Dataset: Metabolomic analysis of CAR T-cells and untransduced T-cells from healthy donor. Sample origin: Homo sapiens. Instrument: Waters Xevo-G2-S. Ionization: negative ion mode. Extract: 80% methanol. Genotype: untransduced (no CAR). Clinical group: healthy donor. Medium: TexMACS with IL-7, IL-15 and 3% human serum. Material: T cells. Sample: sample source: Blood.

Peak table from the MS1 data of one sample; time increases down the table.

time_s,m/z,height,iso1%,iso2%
279,384.262,1.0e4,-,-
279,376.230,7.4e3,-,-
280,383.205,2.9e4,-,-
280,259.022,2.7e4,-,-
280,129.060,2.2e4,-,-
280,197.048,1.6e4,-,-
280,451.195,6.5e3,-,-
280,327.011,6.5e3,-,-
280,243.040,5.2e3,-,-
283,330.159,3.2e4,-,-
284,260.061,3.3e4,-,-
284,241.126,2.2e4,-,-
284,322.035,2.0e4,20,-
284,390.023,6.7e3,-,-
284,228.973,5.3e3,-,-
284,309.114,4.0e3,-,-
284,328.050,4.0e3,-,-
285,397.184,1.2e4,-,-
285,214.930,4.2e3,-,-
287,559.243,1.4e4,-,-
288,460.872,4.9e3,-,-
290,185.087,9.5e3,-,-
290,141.097,5.1e3,-,-
290,253.076,5.0e3,-,-
290,308.126,4.5e3,-,-
291,203.100,7.1e3,-,-
292,239.910,2.1e4,-,-
292,131.076,8.3e3,-,-
292,320.899,3.8e3,-,-
293,184.956,3.3e4,-,-
293,248.968,4.8e3,-,-
293,182.960,4.8e3,-,-
293,356.932,4.1e3,-,-
293,168.998,4.0e3,-,-
293,324.909,3.8e3,-,-
294,561.201,6.6e3,-,-
295,240.916,6.3e3,-,-
295,166.921,5.8e3,-,-
297,130.997,2.7e4,-,-
297,194.994,6.8e3,-,-
298,485.047,3.6e4,-,-
298,667.212,2.4e4,36,-
298,157.082,2.2e4,14,-
298,491.063,2.0e4,-,-
298,553.036,1.9e4,19,-
298,379.082,1.9e4,-,-
298,433.030,1.4e4,-,-
298,401.078,1.3e4,35,-
298,469.068,1.2e4,27,-
298,621.026,1.1e4,-,-
298,559.053,9.4e3,-,-
298,333.101,5.9e3,-,-
298,615.007,5.8e3,-,-
298,373.064,5.2e3,-,-
298,501.020,5.0e3,-,-
298,689.011,4.9e3,-,-
298,519.065,4.3e3,-,-
299,240.914,4.5e3,-,-
300,308.903,4.2e3,-,-
301,297.161,2.9e4,-,-
301,502.876,2.5e4,-,-
301,372.914,2.3e4,-,-
301,440.903,2.3e4,-,-
301,121.035,2.3e4,-,-
301,570.864,2.0e4,-,-
301,191.953,1.8e4,-,-
301,248.088,1.7e4,36,-
301,136.938,1.3e4,-,-
301,150.954,1.2e4,-,-
301,638.849,1.2e4,-,-
301,438.865,9.0e3,-,-
301,576.875,6.0e3,-,-
301,278.919,4.9e3,-,-
302,324.907,4.1e3,-,-
303,427.232,3.2e4,18,-
303,154.954,1.1e4,-,-
303,235.933,6.2e3,-,-
303,239.068,4.3e3,-,-
304,543.293,4.6e3,-,-
306,338.063,1.7e4,-,-
306,322.094,1.6e4,-,-
306,384.067,1.1e4,-,-
306,244.078,1.0e4,-,-
306,276.091,8.0e3,-,-
306,142.130,6.9e3,-,-
306,168.109,6.6e3,-,-
306,520.047,5.1e3,-,-
306,372.081,4.2e3,-,-
309,441.213,1.2e4,-,-
309,166.922,5.1e3,-,-
310,577.238,4.7e3,-,-
311,287.152,1.7e4,-,-
312,186.946,4.3e3,-,-
313,577.324,4.8e3,-,-
313,450.934,4.1e3,-,-
314,134.012,2.4e4,9,4
314,281.959,1.2e4,-,-
314,343.933,1.2e4,-,-
314,150.007,7.6e3,-,-
314,298.951,5.2e3,-,-
315,209.051,6.5e3,-,-
315,275.114,6.0e3,-,-
317,605.228,6.7e3,-,-
317,247.125,5.9e3,-,-
317,181.904,5.0e3,-,-
317,576.933,4.0e3,-,-
318,1146.042,4.3e3,-,-
319,602.208,4.7e3,-,-
320,132.873,5.5e3,-,-
320,260.939,4.7e3,-,-
320,286.974,3.8e3,-,-
321,261.050,6.0e3,-,-
321,256.918,6.0e3,-,-
321,146.941,3.9e3,-,-
322,239.067,2.2e4,11,-
325,471.259,3.1e4,-,-
325,185.033,1.1e4,-,-
325,240.915,5.5e3,-,-
325,320.897,3.9e3,-,-
326,406.916,6.3e3,-,-
327,288.946,1.7e4,-,-
328,228.973,5.5e3,-,-
328,346.069,3.7e3,-,-
329,182.960,4.5e3,-,-
329,462.206,4.1e3,-,-
331,485.239,1.4e4,-,-
331,621.354,7.5e3,-,-
331,186.947,3.9e3,-,-
332,270.103,2.0e4,-,-
332,332.076,7.4e3,-,-
332,621.262,5.3e3,-,-
332,158.124,3.9e3,-,-
334,257.043,1.2e4,-,-
334,263.060,8.8e3,-,-
334,308.909,4.8e3,-,-
334,325.029,3.7e3,-,-
335,487.320,4.4e3,-,-
337,274.120,9.5e3,-,-
337,196.141,7.8e3,-,-
338,462.206,7.2e3,29,-
338,158.956,7.2e3,-,-
338,240.916,6.3e3,-,-
339,547.317,7.2e3,-,-
339,166.921,5.3e3,-,-
339,528.860,4.0e3,-,-
340,649.256,6.1e3,-,-
341,195.919,8.1e3,-,-
341,248.916,5.2e3,-,-
341,392.863,4.3e3,-,-
342,324.874,3.9e3,-,-
342,216.929,3.8e3,-,-
343,759.201,8.8e3,-,-
343,254.938,7.4e3,-,-
344,515.287,2.4e4,27,-
344,296.054,2.1e4,-,-
344,583.276,4.4e3,-,-
345,135.049,4.0e3,-,-
346,138.024,1.1e4,-,-
346,217.984,7.6e3,-,-
346,172.964,4.5e3,-,-
347,665.382,7.6e3,-,-
347,524.952,3.8e3,-,-
348,456.156,1.2e4,-,-
348,631.337,8.1e3,-,-
350,529.267,1.2e4,-,-
350,489.253,5.0e3,-,-
351,275.024,6.6e3,-,-
351,157.093,5.2e3,-,-
352,575.164,3.6e4,-,-
352,359.085,3.6e4,-,-
352,303.061,3.3e4,-,-
352,511.043,3.0e4,16,-
352,449.069,2.5e4,17,-
352,335.073,2.5e4,-,-
352,649.170,2.4e4,-,-
352,345.029,2.2e4,-,-
352,579.035,2.1e4,-,-
352,116.055,1.9e4,-,-
352,365.054,1.8e4,-,-
352,427.074,1.8e4,27,-
352,711.143,1.7e4,-,-
352,357.118,1.7e4,-,-
352,330.072,1.5e4,-,-
352,517.059,1.4e4,-,-
352,431.064,1.3e4,-,-
352,505.024,1.3e4,-,-
352,391.035,1.2e4,-,-
352,385.024,1.1e4,-,-
352,142.071,1.1e4,-,-
352,559.187,1.0e4,-,-
352,573.014,9.0e3,-,-
352,779.129,8.8e3,-,-
352,647.021,8.5e3,-,-
352,536.005,7.7e3,-,-
352,361.085,7.4e3,-,-
352,486.020,6.9e3,-,-
352,495.064,6.8e3,-,-
352,665.288,6.6e3,-,-
352,159.099,6.0e3,-,-
352,585.047,6.0e3,-,-
352,390.028,5.7e3,-,-
352,673.275,5.6e3,-,-
352,436.033,5.2e3,-,-
352,130.071,4.5e3,-,-
352,186.062,4.4e3,-,-
352,708.995,4.4e3,-,-
352,715.009,3.9e3,-,-
352,557.036,3.7e3,-,-
353,255.094,4.0e3,-,-
354,175.103,6.3e3,-,-
354,599.308,3.8e3,-,-
355,187.013,3.5e4,9,-
355,254.942,6.4e3,-,-
356,591.344,2.1e4,-,-
356,581.313,1.0e4,-,-
356,574.932,3.9e3,-,-
357,207.019,1.7e4,-,-
357,347.146,7.2e3,-,-
358,487.320,1.1e4,-,-
358,497.350,7.6e3,-,-
358,265.081,6.1e3,-,-
358,186.946,4.2e3,-,-
359,171.071,3.6e4,-,-
359,127.081,2.9e4,-,-
359,261.044,1.9e4,-,-
359,255.026,1.2e4,-,-
361,297.162,3.1e4,-,-
361,372.913,2.5e4,-,-
361,121.034,2.1e4,-,-
361,570.864,2.1e4,-,-
361,191.952,1.6e4,-,-
361,180.920,1.4e4,-,-
361,248.912,1.3e4,-,-
361,508.893,1.2e4,-,-
361,638.851,1.1e4,-,-
361,560.833,7.2e3,-,-
361,576.882,6.4e3,-,-
361,147.002,6.2e3,-,-
361,187.104,5.8e3,-,-
361,574.844,5.8e3,-,-
361,278.920,4.3e3,-,-
361,292.896,4.3e3,-,-
361,120.943,3.9e3,-,-
361,627.300,4.8e3,-,-
361,324.872,3.8e3,-,-
361,507.826,3.7e3,-,-
362,559.315,1.9e4,-,-
362,709.408,1.1e4,-,-
363,528.862,4.3e3,-,-
363,144.050,4.2e3,-,-
363,719.393,3.9e3,-,-
365,230.963,2.2e4,-,-
365,675.365,2.0e4,33,-
365,208.967,9.6e3,-,-
365,217.115,7.9e3,-,-
365,180.924,4.6e3,-,-
366,166.921,4.9e3,-,-
366,199.103,4.1e3,-,-
366,256.166,3.9e3,-,-
366,388.901,3.8e3,-,-
367,759.201,1.5e4,-,-
368,210.957,1.2e4,-,-
368,533.281,1.2e4,-,-
368,573.295,9.2e3,-,-
368,351.177,4.4e3,-,-
368,166.020,3.7e3,-,-
370,709.317,8.0e3,-,-
370,254.938,6.5e3,-,-
371,240.917,5.9e3,-,-
373,172.967,6.3e3,-,-
374,227.045,1.1e4,-,-
374,625.339,8.1e3,-,-
375,369.158,2.2e4,18,-
375,437.145,5.5e3,-,-
375,162.961,4.5e3,-,-
375,216.930,4.1e3,-,-
375,275.008,4.0e3,-,-
375,335.901,3.8e3,-,-
376,333.163,5.5e3,-,-
376,166.919,4.5e3,-,-
377,753.436,1.3e4,32,-
377,266.115,4.4e3,-,-
377,420.910,4.1e3,-,-
378,763.418,6.8e3,-,-
378,248.591,4.2e3,-,-
378,216.928,4.1e3,-,-
379,669.320,2.4e4,33,-
379,603.342,1.4e4,-,-
379,1076.612,4.3e3,-,-
381,719.394,3.3e4,-,-
381,268.124,7.9e3,-,-
381,478.202,7.0e3,-,-
382,402.173,5.7e3,-,-
383,229.142,2.6e4,18,-
383,437.084,1.4e4,-,-
383,443.102,1.2e4,-,-
383,250.996,9.4e3,-,-
383,505.074,8.6e3,-,-
383,511.093,6.4e3,-,-
383,189.118,5.3e3,-,-
384,173.087,2.0e4,-,-
384,129.097,5.1e3,-,-
385,617.320,7.5e3,-,-
386,261.142,2.5e4,-,-
386,577.308,1.4e4,31,-
386,254.936,7.5e3,-,-
386,187.104,4.9e3,-,-
386,253.082,4.0e3,-,-
386,913.513,3.8e3,48,-
387,343.151,2.0e4,-,-
388,505.268,4.7e3,-,-
389,505.073,8.5e3,-,-
389,753.344,7.0e3,27,-
389,669.368,6.6e3,-,-
389,240.916,5.3e3,-,-
389,391.084,3.8e3,-,-
390,229.141,2.6e4,-,-
390,443.099,1.3e4,-,-
390,437.084,1.2e4,-,-
390,511.088,7.0e3,-,-
390,233.100,6.7e3,-,-
390,352.910,4.2e3,-,-
391,797.463,1.7e4,30,-
391,574.936,3.9e3,-,-
392,807.447,7.0e3,-,-
392,308.907,4.4e3,-,-
392,324.904,3.7e3,-,-
393,478.202,9.6e3,-,-
394,460.877,4.5e3,-,-
395,333.102,1.6e4,-,-
395,289.110,1.1e4,-,-
395,196.029,5.4e3,-,-
395,166.921,4.9e3,-,-
397,713.349,1.4e4,34,20
397,293.115,3.9e3,-,-
398,957.540,5.2e3,47,-
399,227.100,5.7e3,-,-
400,661.348,5.3e3,-,-
401,621.337,1.6e4,-,-
401,256.918,5.4e3,-,-
401,574.939,4.5e3,-,-
401,171.106,4.2e3,-,-
401,231.132,3.7e3,-,-
402,213.062,1.3e4,-,-
402,550.222,4.1e3,-,-
403,841.493,2.0e4,34,-
403,406.203,1.8e4,23,-
403,474.194,5.9e3,-,-
403,460.868,4.6e3,-,-
403,335.902,4.1e3,-,-
404,373.095,2.2e4,21,20
404,241.081,1.2e4,-,-
404,273.135,8.4e3,-,-
404,503.060,7.6e3,21,-
404,435.068,7.1e3,-,-
404,397.094,4.5e3,-,-
404,571.046,4.4e3,-,-
404,324.906,4.1e3,-,-
405,329.104,2.2e4,20,-
405,441.086,1.2e4,-,-
405,549.224,7.1e3,-,-
405,251.068,6.8e3,-,-
405,851.473,6.2e3,-,-
405,509.075,5.8e3,-,-
405,797.372,5.7e3,-,-
405,283.093,5.2e3,-,-
407,253.082,1.5e4,-,-
407,137.030,1.2e4,-,-
407,275.065,3.7e3,-,-
409,469.083,2.6e4,-,-
409,463.065,1.4e4,-,-
409,531.054,1.0e4,-,-
409,537.071,9.2e3,26,-
409,152.007,8.4e3,-,-
409,1001.570,6.7e3,54,-
409,479.037,5.1e3,-,-
409,260.938,4.7e3,-,-
409,667.035,3.7e3,-,-
410,335.118,1.1e4,-,-
410,221.089,4.4e3,-,-
411,1036.559,5.6e3,-,-
412,277.076,3.0e4,-,-
412,339.048,1.3e4,-,-
412,345.066,8.2e3,-,-
412,407.039,7.2e3,-,-
412,475.029,6.2e3,-,-
412,225.059,5.8e3,-,-
412,401.020,4.8e3,-,-
412,419.177,4.3e3,-,-
412,169.093,4.1e3,-,-
412,323.069,4.0e3,-,-
412,413.056,4.0e3,-,-
412,346.067,3.8e3,-,-
413,371.151,5.6e3,-,-
415,138.025,1.0e4,-,-
416,229.948,2.4e4,-,-
416,885.519,2.2e4,48,-
416,182.015,1.2e4,-,-
416,665.363,1.2e4,38,-
416,165.985,5.0e3,-,-
